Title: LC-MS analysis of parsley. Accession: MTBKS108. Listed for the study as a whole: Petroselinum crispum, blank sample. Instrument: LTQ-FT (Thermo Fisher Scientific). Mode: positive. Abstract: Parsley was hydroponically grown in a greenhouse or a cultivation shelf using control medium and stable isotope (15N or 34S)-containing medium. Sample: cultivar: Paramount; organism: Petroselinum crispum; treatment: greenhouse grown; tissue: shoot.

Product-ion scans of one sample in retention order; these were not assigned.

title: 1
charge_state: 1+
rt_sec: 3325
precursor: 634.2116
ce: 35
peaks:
270.9704=9
291.1555=17
309.0677=4
452.3160=28
453.0820=95
590.4203=3
615.2791=35
616.4206=100

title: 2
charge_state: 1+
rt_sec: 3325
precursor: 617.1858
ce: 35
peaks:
311.1667=5
315.2066=20
452.4161=4
454.2115=52
482.0550=5
555.1176=6
569.3792=4
571.2845=7
572.6918=7
573.4333=5
581.2231=15
589.1752=20
598.5251=20
599.3729=100

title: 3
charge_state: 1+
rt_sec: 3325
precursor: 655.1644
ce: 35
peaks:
287.0881=3
317.1959=100
339.0709=55
359.1405=24
425.2265=7
461.0729=3
491.1485=4
637.1923=14

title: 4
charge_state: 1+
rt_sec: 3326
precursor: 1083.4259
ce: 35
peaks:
367.2334=6
519.0969=29
520.2548=25
561.1372=5
583.1556=6
655.3512=9
673.2628=6
674.3672=8
682.1420=8
793.0859=11
921.4561=39
922.3287=100
1040.2936=7
1066.0103=21

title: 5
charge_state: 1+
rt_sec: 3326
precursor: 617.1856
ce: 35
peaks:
297.1193=6
315.1619=21
450.1753=6
452.2526=12
454.3286=62
526.5776=5
555.3040=12
571.1874=13
573.2702=20
581.4115=15
585.2646=7
589.2420=18
598.5137=36
599.3663=100

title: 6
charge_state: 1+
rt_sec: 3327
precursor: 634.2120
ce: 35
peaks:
270.8048=8
291.1658=17
308.8104=3
434.9286=3
452.1039=11
452.8904=100
572.2421=3
615.1777=18
616.2083=73
616.8796=18

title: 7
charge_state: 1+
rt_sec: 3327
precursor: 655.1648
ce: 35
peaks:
317.0872=100
339.2478=45
359.1448=27
425.2014=6
461.1840=3
491.1549=5
636.3978=4
637.1319=15

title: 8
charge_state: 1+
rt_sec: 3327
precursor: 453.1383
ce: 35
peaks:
146.9628=100
165.0547=7
231.0400=4
255.0789=5
271.0334=7
289.0159=3
291.1575=50
308.9883=10
351.1866=16
417.2693=3
434.3108=6
435.1512=20

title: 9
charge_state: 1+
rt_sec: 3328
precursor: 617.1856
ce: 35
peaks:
303.0184=32
315.1000=19
316.1529=9
445.0309=8
447.3574=11
455.2733=20
471.3951=15
551.7256=10
574.3911=9
582.5121=10
586.3558=17
590.2641=31
600.1169=100
600.8027=9

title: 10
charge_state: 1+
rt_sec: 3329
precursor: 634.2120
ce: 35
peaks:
270.8923=10
288.9482=3
291.1638=13
452.0461=9
452.9048=100
572.0248=4
615.2640=18
616.4489=74

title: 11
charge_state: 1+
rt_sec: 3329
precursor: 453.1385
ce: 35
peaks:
146.9350=100
165.0620=5
187.0627=5
231.1668=5
255.0130=6
271.1194=5
291.1355=60
309.1404=12
351.1582=10
417.1676=6
434.2348=6
435.1620=15

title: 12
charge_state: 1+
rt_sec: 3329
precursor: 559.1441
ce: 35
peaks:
231.0202=6
243.0407=9
265.2088=10
293.1508=20
311.1218=100
329.0782=51
347.0131=41
395.0767=15
454.9125=7
512.9385=7
515.3104=9
523.1260=19
540.2815=10
541.0739=32

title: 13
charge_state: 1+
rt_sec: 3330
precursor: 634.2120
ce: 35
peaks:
255.1451=100
271.0598=65
274.1234=8
301.1476=53
387.4069=12
417.0314=11
433.0137=9
454.0614=24
503.0823=76
591.0992=7
600.3652=7
603.2973=7
615.4608=8
617.1634=83

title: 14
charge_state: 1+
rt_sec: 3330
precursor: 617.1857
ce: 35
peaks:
226.2516=10
303.2446=20
315.3705=13
316.2131=21
436.9493=9
440.4281=9
453.3006=12
455.3614=14
471.1896=10
484.3309=16
572.2227=10
573.8074=9
590.0309=12
600.2219=100

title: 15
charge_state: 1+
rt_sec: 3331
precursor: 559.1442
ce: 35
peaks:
237.1734=8
243.1412=8
265.1718=10
283.1445=4
293.1855=17
311.0316=100
329.0923=34
346.9888=29
395.1757=16
455.2200=5
515.2904=4
522.9410=29
540.1885=13
541.2097=26

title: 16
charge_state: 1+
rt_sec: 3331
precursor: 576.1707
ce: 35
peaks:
395.1163=100
557.7800=16
558.5838=39

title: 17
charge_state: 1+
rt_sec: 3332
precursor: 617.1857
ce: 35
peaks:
301.1365=13
314.9654=13
316.0978=33
449.4060=20
453.3089=24
455.2670=13
471.3975=23
514.2969=20
572.0414=29
573.6255=36
582.5298=22
586.6439=15
589.0837=13
600.3668=100

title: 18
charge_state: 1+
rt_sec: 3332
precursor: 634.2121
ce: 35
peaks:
255.1614=100
271.2621=56
285.9098=17
301.1577=30
433.1129=15
470.5037=35
503.0656=99
549.1674=43
573.1664=21
591.3271=31
599.4554=20
601.7422=11
616.6930=19
617.3938=98

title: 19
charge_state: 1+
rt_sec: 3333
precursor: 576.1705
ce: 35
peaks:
394.4089=10
395.0216=100
558.1082=39
558.8564=19

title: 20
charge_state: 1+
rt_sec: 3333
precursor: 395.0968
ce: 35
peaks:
119.0296=4
146.9620=100
164.9994=4
231.0878=3
291.1905=13
377.1829=13

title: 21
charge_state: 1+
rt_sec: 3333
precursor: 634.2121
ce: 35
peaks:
231.2198=12
255.1169=88
271.1276=100
286.1107=17
287.1254=12
301.0969=64
435.0560=15
485.2257=16
503.2205=78
530.6972=15
549.1542=14
591.2042=21
599.3442=29
617.3688=46

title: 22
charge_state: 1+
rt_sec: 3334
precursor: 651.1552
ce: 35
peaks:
271.0386=100
433.0869=4
475.0156=3
519.0486=63
565.1265=5

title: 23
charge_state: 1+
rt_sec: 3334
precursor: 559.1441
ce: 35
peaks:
266.2605=18
311.0881=34
312.2201=35
377.1646=11
397.8333=15
469.9175=16
497.9202=17
523.4547=16
524.1021=19
527.5529=31
541.2189=49
542.1814=100
543.1562=17
550.8894=11

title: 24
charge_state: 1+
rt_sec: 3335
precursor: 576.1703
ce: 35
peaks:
395.1552=100
557.2600=4
558.4060=45

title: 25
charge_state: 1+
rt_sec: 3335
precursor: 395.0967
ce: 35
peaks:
118.9617=5
146.9673=100
165.0064=4
231.0605=3
291.0915=12
377.0808=12

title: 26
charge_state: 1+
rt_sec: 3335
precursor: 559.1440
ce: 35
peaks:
266.2307=26
294.2009=34
311.1425=61
312.0643=67
315.3392=28
330.0565=31
347.1513=26
348.2028=44
395.0447=26
396.0945=36
401.1068=40
434.0827=23
541.3398=73
542.2614=100

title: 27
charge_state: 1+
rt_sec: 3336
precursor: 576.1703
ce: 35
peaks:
273.0261=6
287.2056=5
315.0989=4
351.2004=5
395.0684=53
396.0732=100
412.7903=11
414.3291=24
418.7280=6
473.1730=5
523.3732=5
532.5882=10
558.0687=16
559.4161=97

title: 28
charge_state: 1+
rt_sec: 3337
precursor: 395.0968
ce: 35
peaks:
118.9483=5
146.9258=100
165.0527=5
231.0786=4
291.0682=13
377.1005=12

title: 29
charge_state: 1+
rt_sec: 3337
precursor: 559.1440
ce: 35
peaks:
243.1470=21
264.9286=14
293.1066=38
311.1016=72
312.0748=60
347.1251=16
396.1854=28
473.2388=15
513.0042=17
515.2195=35
531.4279=17
540.5614=45
541.6526=100
542.3912=54

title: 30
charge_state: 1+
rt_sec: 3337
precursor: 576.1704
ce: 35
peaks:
264.7570=6
271.3365=6
386.9965=11
395.0931=31
396.0506=100
442.2279=6
457.1724=11
519.6979=6
533.5752=10
541.3476=14
558.2864=43
559.0876=34
559.7038=37
562.1022=7

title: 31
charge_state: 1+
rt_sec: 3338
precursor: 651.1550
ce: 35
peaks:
271.0577=100
433.1664=5
475.1872=3
519.1299=60
565.0668=4

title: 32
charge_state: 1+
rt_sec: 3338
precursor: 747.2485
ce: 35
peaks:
271.0725=100
433.0394=58
585.3301=9

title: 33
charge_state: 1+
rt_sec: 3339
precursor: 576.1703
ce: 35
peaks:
255.0840=6
279.9253=5
333.6870=5
351.1741=6
377.2174=7
395.1149=61
396.2101=100
410.4083=8
503.3327=5
516.2720=8
533.4463=8
558.3801=44
559.2833=81
559.9350=28

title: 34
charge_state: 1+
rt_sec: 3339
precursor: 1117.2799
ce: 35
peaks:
334.8536=6
449.0032=6
555.5665=12
557.4530=13
585.1215=7
587.4704=19
599.6556=14
616.5169=11
617.2584=100
924.3962=10
1075.4229=10
1084.2881=8

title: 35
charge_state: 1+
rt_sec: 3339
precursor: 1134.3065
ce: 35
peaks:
603.2639=76
886.4956=100
987.2766=76

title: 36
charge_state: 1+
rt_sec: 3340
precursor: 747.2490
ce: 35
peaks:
270.9963=100
433.0270=63
585.2557=13

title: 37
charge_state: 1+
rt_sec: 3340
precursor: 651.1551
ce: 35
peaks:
271.0790=100
433.1470=6
475.1606=3
519.1764=61
565.1456=6

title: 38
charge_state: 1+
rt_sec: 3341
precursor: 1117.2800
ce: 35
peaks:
361.3879=18
419.1582=12
449.2704=11
555.0013=16
587.2344=15
599.2179=32
617.0287=100
617.6605=13
833.4956=10
936.2550=8
1081.8330=38
1094.4087=28
1100.8518=7

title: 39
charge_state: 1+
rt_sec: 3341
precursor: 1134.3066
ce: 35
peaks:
586.3971=44
604.1879=15
796.4733=28
819.3496=100
1115.3187=20

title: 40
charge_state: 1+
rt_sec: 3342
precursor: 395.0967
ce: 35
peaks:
119.0370=4
127.0020=3
146.9694=100
148.0275=65
164.9513=3
291.0622=7
292.1079=15
377.0731=4
378.1151=18

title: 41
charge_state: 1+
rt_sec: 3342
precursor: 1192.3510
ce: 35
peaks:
988.9515=81
1173.4014=100

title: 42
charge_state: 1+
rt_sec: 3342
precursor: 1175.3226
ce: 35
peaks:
1010.7324=100
1147.0443=82

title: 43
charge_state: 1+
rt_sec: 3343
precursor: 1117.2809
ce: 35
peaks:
505.2567=17
617.2771=100
897.6315=12
955.4891=26
1099.4622=19

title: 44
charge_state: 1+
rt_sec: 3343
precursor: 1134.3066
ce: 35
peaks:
604.4178=100
720.7218=82

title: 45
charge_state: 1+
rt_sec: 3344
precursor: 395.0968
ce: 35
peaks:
118.9501=5
146.9688=100
148.0185=74
164.9680=4
291.0610=5
292.0972=16
378.0504=19

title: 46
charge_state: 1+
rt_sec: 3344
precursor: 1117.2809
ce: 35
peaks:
312.2112=10
341.1440=8
449.5422=39
466.1535=10
477.3940=13
542.8455=6
599.5408=16
617.1470=91
618.1024=100
1050.4480=7
1073.1560=11
1101.0085=9

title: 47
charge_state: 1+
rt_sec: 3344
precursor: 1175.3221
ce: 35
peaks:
1157.5681=100

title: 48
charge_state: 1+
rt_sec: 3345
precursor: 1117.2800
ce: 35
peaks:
419.2874=10
431.3342=13
432.4191=10
433.1410=5
588.1809=10
600.2286=18
617.1514=42
618.3475=100
647.7658=12
771.4727=9
779.4224=11
946.2671=9
947.7172=14
1074.7175=6

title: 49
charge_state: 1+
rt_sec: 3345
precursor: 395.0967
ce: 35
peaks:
119.0462=4
119.9276=3
126.9817=4
146.9865=100
147.9352=59
164.9451=4
291.1359=7
292.1399=14
377.1325=4
378.1971=14

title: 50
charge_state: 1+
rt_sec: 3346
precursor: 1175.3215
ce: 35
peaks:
992.4575=100

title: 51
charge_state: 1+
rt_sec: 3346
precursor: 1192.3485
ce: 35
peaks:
1104.3724=100

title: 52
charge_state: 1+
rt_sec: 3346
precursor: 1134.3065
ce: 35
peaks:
954.3771=31
1031.3407=30
1081.3362=100

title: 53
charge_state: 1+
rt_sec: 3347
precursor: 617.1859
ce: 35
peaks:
315.2469=11
395.1750=9
437.4115=4
448.2756=4
534.3569=4
545.4867=5
555.2015=5
556.5800=4
569.4042=21
571.3957=4
573.3344=10
581.4258=12
587.3251=4
599.1406=100

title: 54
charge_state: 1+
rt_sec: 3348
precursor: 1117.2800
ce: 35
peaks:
368.3873=3
405.0265=5
585.0795=5
586.4907=7
599.7579=4
617.0455=75
618.2208=100
630.2052=10
773.5458=9
958.4280=9
1095.9612=33

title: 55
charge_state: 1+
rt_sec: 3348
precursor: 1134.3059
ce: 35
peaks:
599.2734=52
603.2355=28
604.9292=100
899.6223=43
1015.4266=29
1034.4243=35
1049.4031=42
1091.5565=62

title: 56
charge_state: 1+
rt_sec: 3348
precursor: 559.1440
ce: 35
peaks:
252.3112=12
271.1206=17
311.1602=14
383.3357=17
385.1026=18
395.1222=100
427.8665=18
471.1710=17
490.2205=12
516.9099=16
517.6169=13
529.4115=22
542.3221=32
543.3085=40

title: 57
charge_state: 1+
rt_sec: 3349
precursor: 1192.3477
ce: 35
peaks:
1191.9646=100

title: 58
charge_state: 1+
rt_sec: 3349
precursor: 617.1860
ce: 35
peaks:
285.1983=9
397.3680=9
446.3177=7
453.2881=6
481.0627=7
545.2172=7
554.2819=9
563.3339=11
569.3293=34
571.1480=23
573.2627=14
581.4343=11
598.7067=30
599.3365=100

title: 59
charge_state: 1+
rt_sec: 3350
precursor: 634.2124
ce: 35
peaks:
269.1796=3
271.0891=8
291.1828=9
309.0292=4
313.2057=7
315.2182=10
316.2858=3
331.1913=8
452.1618=6
452.9873=100
615.3279=30
616.4443=84

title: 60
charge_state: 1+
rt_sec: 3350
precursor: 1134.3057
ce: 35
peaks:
604.9628=58
631.7142=68
740.0744=64
929.4567=100
955.2640=37
972.5195=95
973.3049=84
987.4644=31
989.0923=30
1012.7803=81
1014.0752=47
1091.2747=61
1117.3911=37

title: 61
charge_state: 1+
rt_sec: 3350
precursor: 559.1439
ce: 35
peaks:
271.3302=13
313.1302=12
376.4597=20
395.0112=100
395.9888=22
397.0830=13
422.4237=12
439.0194=12
478.9450=14
480.2119=9
517.1496=32
542.5793=29
543.4841=26
552.0989=11

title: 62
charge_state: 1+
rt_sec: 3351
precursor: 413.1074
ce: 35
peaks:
121.1349=21
226.9915=16
270.2693=18
323.2803=18
332.3950=18
359.2139=27
367.1451=20
371.3632=70
377.2338=35
385.3397=25
387.0021=15
394.4156=100
395.3681=59
396.0809=20

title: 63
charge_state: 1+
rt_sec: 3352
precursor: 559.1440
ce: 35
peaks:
215.1069=27
250.8747=23
256.0500=25
293.1096=22
311.2642=64
363.3486=27
394.9319=34
463.1205=24
476.9402=42
515.1718=18
523.1560=41
540.7653=84
541.4611=100
550.3937=26

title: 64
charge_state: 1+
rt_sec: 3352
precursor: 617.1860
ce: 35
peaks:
348.9667=5
364.0949=6
424.3542=7
452.8698=7
455.3459=5
569.2926=23
570.3730=5
571.3314=7
573.4315=12
574.3167=5
581.2476=7
585.3217=8
589.1534=9
599.2552=100

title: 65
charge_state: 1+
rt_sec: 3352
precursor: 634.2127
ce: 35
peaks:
271.0594=5
291.1183=10
313.1890=7
315.2205=21
316.2498=3
331.1471=15
332.2061=6
452.8665=100
605.3022=4
615.3276=46
616.3612=86
617.4680=3

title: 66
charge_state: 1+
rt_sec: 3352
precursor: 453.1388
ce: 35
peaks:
146.9975=100
164.9774=5
231.0613=6
255.0403=6
271.0779=7
289.0687=5
291.0539=65
309.1318=12
351.0557=9
417.1209=5
435.0761=13

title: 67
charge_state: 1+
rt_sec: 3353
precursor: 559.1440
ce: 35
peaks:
271.2689=9
297.9744=10
350.4306=8
381.0878=8
395.1455=100
397.1444=29
399.3043=8
412.3478=9
500.2758=16
517.6793=9
539.0392=9
542.3810=64
543.2439=55
544.0861=20

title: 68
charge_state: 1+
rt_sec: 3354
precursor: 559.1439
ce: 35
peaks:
224.9706=15
293.1535=14
311.1384=38
329.0900=19
335.1368=12
378.9788=14
395.1287=100
438.9961=16
454.9851=19
512.7218=25
515.4998=38
527.0824=20
540.6921=82
541.4595=26

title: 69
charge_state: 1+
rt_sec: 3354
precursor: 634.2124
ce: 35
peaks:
271.0613=6
291.1058=14
309.1205=5
313.1743=9
315.1569=18
316.2379=4
331.1599=19
332.1110=6
452.2745=21
452.9185=97
505.2770=4
598.5252=4
615.3232=52
616.3613=100

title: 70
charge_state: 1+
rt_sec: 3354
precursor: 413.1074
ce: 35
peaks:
238.9168=29
293.1813=25
346.2737=28
352.1659=22
353.3061=45
355.4385=26
367.3303=81
371.4380=46
376.2365=41
377.3083=53
378.0688=20
382.1301=43
394.7075=100
395.4046=32

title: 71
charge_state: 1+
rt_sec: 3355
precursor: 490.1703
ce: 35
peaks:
146.9920=51
271.0884=41
272.1543=100
308.2812=10
308.9191=89
341.2999=7
342.2666=5
343.2192=45
429.0686=5
455.0677=5
471.2824=4
472.1151=13
473.1743=41

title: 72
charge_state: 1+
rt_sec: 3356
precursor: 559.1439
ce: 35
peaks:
293.1530=30
310.9892=27
339.3073=15
377.3456=13
395.0977=100
455.0110=32
505.7346=13
514.2863=20
515.3671=17
523.2267=13
527.4583=12
540.5610=39
541.2045=85
550.2471=12

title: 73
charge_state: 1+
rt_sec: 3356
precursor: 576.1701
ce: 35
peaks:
395.0320=100
557.2424=4
558.3906=42

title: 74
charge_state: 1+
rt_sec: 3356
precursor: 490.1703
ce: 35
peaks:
147.0170=43
271.1446=41
272.1010=78
308.2307=18
309.0385=100
341.2827=7
342.4241=8
343.2053=30
471.3024=3
472.2538=14
473.2304=27

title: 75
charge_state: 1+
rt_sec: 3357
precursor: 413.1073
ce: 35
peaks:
224.1267=17
226.2693=14
232.8458=18
248.2198=11
282.1463=15
300.3484=11
324.1665=10
367.3418=14
371.4097=78
380.3472=11
394.4037=100
395.3020=37
397.2809=12
403.8464=19

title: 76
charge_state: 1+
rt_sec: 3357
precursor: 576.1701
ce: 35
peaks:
394.4504=21
395.0925=100
396.0848=13
397.1859=36
405.3071=10
414.0685=13
487.1550=12
496.0580=61
496.8481=8
553.0372=8
559.2511=15
559.9491=16
560.5959=76
561.4667=7

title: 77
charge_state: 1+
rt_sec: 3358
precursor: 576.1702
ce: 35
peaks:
395.0197=100
557.3923=4
558.5063=42

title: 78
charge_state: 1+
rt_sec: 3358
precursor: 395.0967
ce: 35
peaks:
119.0536=5
146.9792=100
165.0058=4
230.9704=3
291.1534=14
377.0928=12

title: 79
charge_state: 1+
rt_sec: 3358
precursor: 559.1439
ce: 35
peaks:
272.2350=32
293.2095=43
396.0850=30
437.2277=29
456.2712=34
462.6592=33
486.3802=31
513.8827=29
515.3828=39
518.8723=34
525.0640=38
541.1606=60
542.3604=100
543.1894=39

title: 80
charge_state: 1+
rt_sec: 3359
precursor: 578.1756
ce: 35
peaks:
290.9489=4
359.0552=4
395.0610=100
396.1664=9
397.1558=10
404.9754=5
414.1545=8
452.9779=4
487.0984=12
496.0235=39
496.6913=4
553.1031=7
560.4764=47
561.3662=8

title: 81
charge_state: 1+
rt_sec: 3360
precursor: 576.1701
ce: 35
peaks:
395.0573=100
557.7379=11
558.5692=35

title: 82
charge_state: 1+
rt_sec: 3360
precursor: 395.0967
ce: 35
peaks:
118.9491=5
146.9512=100
165.0563=5
291.1519=11
377.0905=12

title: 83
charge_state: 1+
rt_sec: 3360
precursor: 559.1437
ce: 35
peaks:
231.0436=23
311.1400=38
395.9780=30
423.0957=36
485.1910=24
497.4925=37
499.3292=22
513.2402=31
515.6088=54
527.2662=24
541.2918=73
542.3945=100
543.2292=25
551.1341=34

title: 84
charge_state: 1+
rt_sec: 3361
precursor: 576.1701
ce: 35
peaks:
270.9129=18
395.1201=96
396.0485=100
403.3807=14
430.6597=30
490.2927=21
491.0567=12
493.2957=15
495.5319=41
541.2186=31
556.2941=17
558.7786=99
559.6099=98
563.6118=13

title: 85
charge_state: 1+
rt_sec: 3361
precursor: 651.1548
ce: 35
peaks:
271.0948=100
433.0934=5
519.1070=62
565.0068=6

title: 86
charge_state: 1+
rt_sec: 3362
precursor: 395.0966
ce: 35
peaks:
119.0364=5
126.9089=3
146.9825=100
164.9116=5
231.1093=4
291.1082=12
377.0937=11

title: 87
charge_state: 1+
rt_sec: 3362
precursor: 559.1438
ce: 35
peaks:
271.1175=23
272.0171=18
281.9901=20
294.2622=22
394.7197=26
396.3113=22
471.3583=19
484.9976=25
502.5380=18
515.3749=24
538.2311=17
541.1776=39
542.3535=100
543.2292=68

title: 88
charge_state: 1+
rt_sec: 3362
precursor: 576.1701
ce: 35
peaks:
326.2853=12
344.3945=14
395.1146=26
396.2178=71
411.9500=11
430.0383=12
495.6599=69
496.4476=15
511.3897=11
521.2220=9
541.8582=11
558.5126=22
559.2656=100
560.0324=16

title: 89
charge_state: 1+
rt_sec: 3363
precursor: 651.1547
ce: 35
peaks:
271.0471=100
433.0878=5
475.0514=3
519.0709=61
565.0504=5

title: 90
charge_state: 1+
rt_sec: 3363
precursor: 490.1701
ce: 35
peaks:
146.9970=22
148.0171=14
271.1464=27
272.1314=20
273.0089=30
308.7816=37
310.0239=67
342.7954=22
344.1314=12
359.3163=13
379.3895=8
463.2088=9
473.0607=100
474.0498=56

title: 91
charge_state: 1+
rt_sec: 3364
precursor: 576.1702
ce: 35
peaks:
395.0041=71
396.0397=75
401.1542=11
456.1433=8
459.1231=17
495.3543=33
496.1526=9
515.4343=10
533.0892=13
540.9905=49
542.2085=10
558.2640=22
559.2930=100
560.2449=15
